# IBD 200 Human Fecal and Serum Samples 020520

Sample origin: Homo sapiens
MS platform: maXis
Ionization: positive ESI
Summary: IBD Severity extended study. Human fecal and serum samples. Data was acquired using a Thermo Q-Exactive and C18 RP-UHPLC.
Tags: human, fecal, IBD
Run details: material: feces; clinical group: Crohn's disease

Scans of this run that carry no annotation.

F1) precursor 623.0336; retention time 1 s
Large (>20%): 477.990, 540.006, 558.018, 623.032
Small (<20%): 331.955, 351.961, 353.958, 393.971, 413.978, 415.974, 455.989, 457.983, 475.994, 541.007

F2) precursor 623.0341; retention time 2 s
Large (>20%): 477.989, 540.006, 558.017, 623.032
Small (<20%): 331.955, 351.960, 353.959, 393.972, 413.979, 415.973, 455.988, 457.984, 475.995, 541.007

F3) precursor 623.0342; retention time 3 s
Large (>20%): 477.990, 540.006, 558.018, 623.031
Small (<20%): 331.953, 351.960, 393.972, 395.968, 413.980, 415.973, 455.989, 457.986, 475.994, 541.007

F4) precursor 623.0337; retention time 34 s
Large (>20%): 477.990, 540.006, 558.016, 623.032
Small (<20%): 289.944, 331.954, 351.962, 393.971, 413.976, 415.973, 455.988, 457.984, 475.994, 541.009

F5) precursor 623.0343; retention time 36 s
Large (>20%): 477.990, 540.008, 558.017, 623.032
Small (<20%): 331.954, 351.962, 393.970, 413.978, 415.971, 455.989, 475.993, 478.989, 541.006, 559.018

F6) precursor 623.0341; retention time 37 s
Large (>20%): 477.990, 540.005, 558.017, 623.032
Small (<20%): 269.937, 331.955, 351.961, 393.971, 413.976, 415.973, 455.987, 457.983, 475.994, 541.006

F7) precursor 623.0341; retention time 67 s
Large (>20%): 477.990, 540.006, 558.018, 623.032
Small (<20%): 331.952, 353.954, 393.971, 413.979, 415.974, 455.989, 457.983, 475.995, 478.989, 541.008

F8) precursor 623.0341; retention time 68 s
Large (>20%): 477.990, 540.006, 558.017, 623.032
Small (<20%): 331.954, 351.959, 393.972, 413.979, 415.974, 455.988, 457.986, 475.994, 478.993, 541.008

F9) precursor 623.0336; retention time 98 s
Large (>20%): 477.987, 540.006, 558.017, 623.032
Small (<20%): 289.942, 331.954, 351.961, 393.971, 413.977, 415.971, 455.987, 457.984, 475.994, 541.011

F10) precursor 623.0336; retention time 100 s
Large (>20%): 477.989, 540.006, 558.016, 623.033
Small (<20%): 289.944, 331.953, 351.958, 393.971, 413.976, 415.973, 455.988, 457.984, 475.991, 541.007

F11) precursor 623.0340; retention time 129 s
Large (>20%): 475.994, 477.990, 540.007, 558.015, 623.031
Small (<20%): 291.939, 331.955, 351.960, 393.971, 413.975, 415.974, 455.988, 457.985, 541.012

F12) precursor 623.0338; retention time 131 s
Large (>20%): 393.971, 475.993, 477.988, 540.006, 558.018, 623.031
Small (<20%): 289.940, 331.954, 351.960, 353.956, 413.979, 415.974, 455.987, 541.006

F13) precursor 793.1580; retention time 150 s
Large (>20%): 172.133
Small (<20%): 154.122, 173.135

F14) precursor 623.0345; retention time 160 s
Large (>20%): 477.988, 540.007, 558.017, 623.032
Small (<20%): 291.938, 331.953, 351.958, 393.970, 413.975, 415.975, 455.987, 457.980, 475.995, 541.008

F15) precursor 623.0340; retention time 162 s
Large (>20%): 477.988, 540.006, 558.016, 623.032
Small (<20%): 331.954, 351.960, 393.971, 413.976, 415.971, 455.988, 457.983, 475.996, 478.989, 541.009

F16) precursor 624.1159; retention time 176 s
Large (>20%): 622.028
Small (<20%): 385.072, 393.971, 477.990, 540.006, 558.018

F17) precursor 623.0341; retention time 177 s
Large (>20%): 477.988, 540.006, 558.016, 623.032
Small (<20%): 234.007, 351.959, 385.071, 393.969, 413.976, 415.973, 429.061, 455.987, 475.995, 541.011

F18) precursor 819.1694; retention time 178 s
Large (>20%): 385.070, 429.060, 447.071
Small (<20%): 196.061, 240.020, 367.066, 386.072, 387.076, 403.085, 430.068, 431.062, 448.080, 451.044, 624.106

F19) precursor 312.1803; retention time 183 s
Large (>20%): 120.081, 175.117
Small (<20%): 74.062, 86.097, 103.054, 112.089, 121.082, 130.061, 158.090, 169.133, 176.106, 187.144, 245.125, 252.903

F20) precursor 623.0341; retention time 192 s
Large (>20%): 477.989, 540.005, 558.015, 623.031
Small (<20%): 289.946, 331.955, 351.962, 393.968, 413.977, 415.972, 455.987, 457.984, 475.994, 541.011

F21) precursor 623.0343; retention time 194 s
Large (>20%): 477.988, 540.007, 558.015, 623.032
Small (<20%): 289.946, 331.953, 351.959, 353.955, 393.971, 413.976, 415.973, 455.987, 475.993, 541.009

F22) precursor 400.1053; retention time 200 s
Large (>20%): 214.050
Small (<20%): 115.959, 157.138, 170.061, 186.057, 215.053, 232.059, 258.040, 276.052, 304.060

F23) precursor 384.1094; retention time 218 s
Large (>20%): 272.055
Small (<20%): 172.037, 175.070, 198.017, 228.069, 240.027, 273.054, 292.055

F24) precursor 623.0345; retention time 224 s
Large (>20%): 477.989, 540.006, 558.017, 623.032
Small (<20%): 331.955, 351.959, 393.969, 413.977, 415.970, 455.986, 457.982, 475.992, 478.987, 541.007

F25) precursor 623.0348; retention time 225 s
Large (>20%): 477.989, 540.006, 558.017, 623.032
Small (<20%): 289.942, 331.954, 351.961, 393.971, 413.976, 415.971, 455.988, 475.996, 478.994, 541.009

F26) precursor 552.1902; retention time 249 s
Large (>20%): 161.060, 253.088, 285.113, 286.114
Small (<20%): 137.062, 160.053, 167.071, 177.055, 225.090, 243.068, 254.092, 269.135, 367.116, 378.099

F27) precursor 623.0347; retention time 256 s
Large (>20%): 477.990, 540.005, 558.016, 623.032
Small (<20%): 331.954, 351.960, 393.971, 413.977, 415.973, 455.987, 475.991, 478.988, 541.007

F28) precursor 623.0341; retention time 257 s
Large (>20%): 455.987, 477.989, 540.007, 558.017, 623.031
Small (<20%): 289.942, 331.954, 351.962, 393.971, 413.977, 415.972, 475.991, 541.007, 559.017

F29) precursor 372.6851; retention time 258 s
Large (>20%): 180.101, 299.102, 317.114
Small (<20%): 124.075, 138.092, 154.047, 300.106, 303.174, 318.117

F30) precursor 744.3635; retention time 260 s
Large (>20%): 180.102, 303.170, 304.173
Small (<20%): 181.106, 301.154, 302.159, 305.112, 317.114, 318.114, 425.226, 426.237, 442.191, 443.209, 452.182

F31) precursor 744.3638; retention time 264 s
Large (>20%): 180.102, 303.170
Small (<20%): 124.074, 181.107, 301.154, 302.156, 304.174, 305.180, 317.109, 318.117, 426.237, 428.251, 442.199, 443.197

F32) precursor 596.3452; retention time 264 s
Large (>20%): 343.165, 344.171, 345.173, 593.329
Small (<20%): 346.176, 467.237, 468.246, 469.254, 470.258, 594.334

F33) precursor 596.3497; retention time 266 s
Large (>20%): 343.166, 344.172, 345.174, 593.328
Small (<20%): 346.175, 467.237, 468.248, 469.254, 470.263, 471.265, 594.336

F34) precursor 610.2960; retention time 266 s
Large (>20%): 89.060, 166.090, 324.152, 325.151, 365.145, 366.143, 490.229, 501.938, 591.320, 607.303

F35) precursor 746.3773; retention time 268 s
Large (>20%): 180.102, 303.169, 304.175
Small (<20%): 124.075, 181.106, 301.153, 302.156, 317.118, 318.117, 442.201, 444.210

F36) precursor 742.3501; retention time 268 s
Large (>20%): 180.103, 301.154, 303.169
Small (<20%): 181.106, 258.168, 302.155, 304.175, 305.179, 317.116, 318.114, 442.198, 443.195, 444.219, 466.236

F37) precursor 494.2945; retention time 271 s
Large (>20%): 396.326, 414.339, 415.340
Small (<20%): 397.323, 416.338, 494.294

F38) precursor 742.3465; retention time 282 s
Large (>20%): 494.193, 495.197, 742.343
Small (<20%): 148.075, 273.161, 274.164, 327.098, 408.193, 452.180, 453.184, 617.261, 618.268, 724.339, 740.335

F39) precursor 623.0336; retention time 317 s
Large (>20%): 477.990, 540.006, 558.018, 623.031
Small (<20%): 331.954, 351.957, 393.971, 413.979, 415.976, 455.987, 457.982, 475.991, 478.984, 541.004

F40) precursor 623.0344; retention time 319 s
Large (>20%): 477.990, 540.006, 558.016, 623.032
Small (<20%): 331.957, 343.160, 351.957, 393.970, 413.979, 415.970, 455.987, 457.985, 475.995, 541.009

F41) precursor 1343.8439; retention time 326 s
Large (>20%): 839.563, 840.568
Small (<20%): 431.279, 841.570, 842.572

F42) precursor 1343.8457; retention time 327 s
Large (>20%): 839.564, 840.566
Small (<20%): 431.277, 841.574, 842.574

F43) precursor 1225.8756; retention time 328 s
Large (>20%): 373.274, 817.582, 818.584
Small (<20%): 155.069, 355.266, 367.161, 374.277, 391.292, 781.564, 782.559, 799.571, 800.575, 819.586, 820.589

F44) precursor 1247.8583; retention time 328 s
Large (>20%): 431.277, 839.565, 840.565
Small (<20%): 155.069, 426.319, 427.316, 427.344, 432.275, 817.576, 818.580, 835.607, 839.455, 841.571, 842.570

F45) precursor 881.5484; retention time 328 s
Large (>20%): 355.263, 356.265, 357.277, 358.283, 373.273, 374.275
Small (<20%): 155.068, 195.142, 339.276, 375.282, 391.284, 431.278, 471.223, 473.190

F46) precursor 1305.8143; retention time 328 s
Large (>20%): 489.234, 897.524, 898.521, 899.520
Small (<20%): 155.071, 491.230, 805.557, 839.565, 840.603, 841.571, 861.538, 862.555, 895.512, 900.528

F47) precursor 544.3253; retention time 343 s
Large (>20%): 162.111, 337.252, 490.297
Small (<20%): 163.113, 218.079, 227.140, 236.091, 319.236, 320.244, 338.258, 341.184, 485.228, 486.250, 491.302

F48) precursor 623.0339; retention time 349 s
Large (>20%): 477.990, 540.007, 558.017, 623.032
Small (<20%): 331.956, 351.961, 353.958, 373.961, 393.970, 413.977, 415.974, 455.990, 475.994, 541.009

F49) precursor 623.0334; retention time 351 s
Large (>20%): 477.991, 540.006, 558.016, 623.033
Small (<20%): 290.928, 331.954, 393.973, 395.967, 413.977, 415.972, 455.984, 475.993, 478.994, 541.008

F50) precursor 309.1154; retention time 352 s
Large (>20%): 91.055, 119.048, 147.044, 148.047
Small (<20%): 68.995, 92.057, 107.050, 109.063, 131.051, 167.015, 171.048, 182.074, 188.905, 189.054

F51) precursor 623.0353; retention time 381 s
Large (>20%): 475.996, 477.991, 540.006, 558.017, 623.030
Small (<20%): 289.944, 331.951, 351.959, 353.955, 393.973, 413.976, 415.971, 455.985, 541.007

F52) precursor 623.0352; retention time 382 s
Large (>20%): 477.988, 540.006, 558.016, 623.032
Small (<20%): 331.955, 349.964, 351.961, 393.973, 413.979, 415.971, 455.986, 457.983, 475.992, 541.006

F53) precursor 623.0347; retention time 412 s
Large (>20%): 393.970, 475.994, 477.989, 540.006, 558.016, 623.031
Small (<20%): 289.942, 331.953, 413.976, 415.974, 455.992, 457.984, 478.989, 541.008

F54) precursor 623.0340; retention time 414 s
Large (>20%): 475.995, 477.992, 540.006, 558.018, 623.031
Small (<20%): 289.945, 331.954, 351.958, 393.969, 413.976, 415.971, 455.989, 457.984, 541.007

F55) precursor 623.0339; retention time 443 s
Large (>20%): 475.993, 477.991, 540.007, 558.017, 623.032
Small (<20%): 289.944, 331.955, 351.957, 393.968, 395.963, 413.976, 415.973, 455.987, 541.013

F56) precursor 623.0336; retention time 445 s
Large (>20%): 477.988, 540.006, 558.015, 623.031
Small (<20%): 269.936, 329.958, 351.960, 393.969, 413.979, 415.975, 455.986, 457.983, 475.993, 541.010

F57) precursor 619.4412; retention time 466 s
Large (>20%): 477.990, 540.006, 558.016, 619.439
Small (<20%): 269.934, 331.956, 351.961, 393.971, 413.976, 415.978, 455.989, 457.982, 475.996, 541.004

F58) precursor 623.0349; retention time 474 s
Large (>20%): 477.988, 540.006, 558.013, 623.032
Small (<20%): 290.928, 331.955, 393.973, 395.969, 413.979, 415.971, 455.989, 457.985, 475.993, 541.010

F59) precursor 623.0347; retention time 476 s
Large (>20%): 393.969, 477.991, 540.006, 558.016, 623.031
Small (<20%): 331.954, 351.961, 353.960, 413.976, 415.971, 455.989, 475.994, 478.986, 541.005

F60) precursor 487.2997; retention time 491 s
Large (>20%): 263.048, 319.111, 375.169
Small (<20%): 80.948, 123.040, 158.962, 183.064, 223.091, 264.050, 320.113, 376.175, 485.126
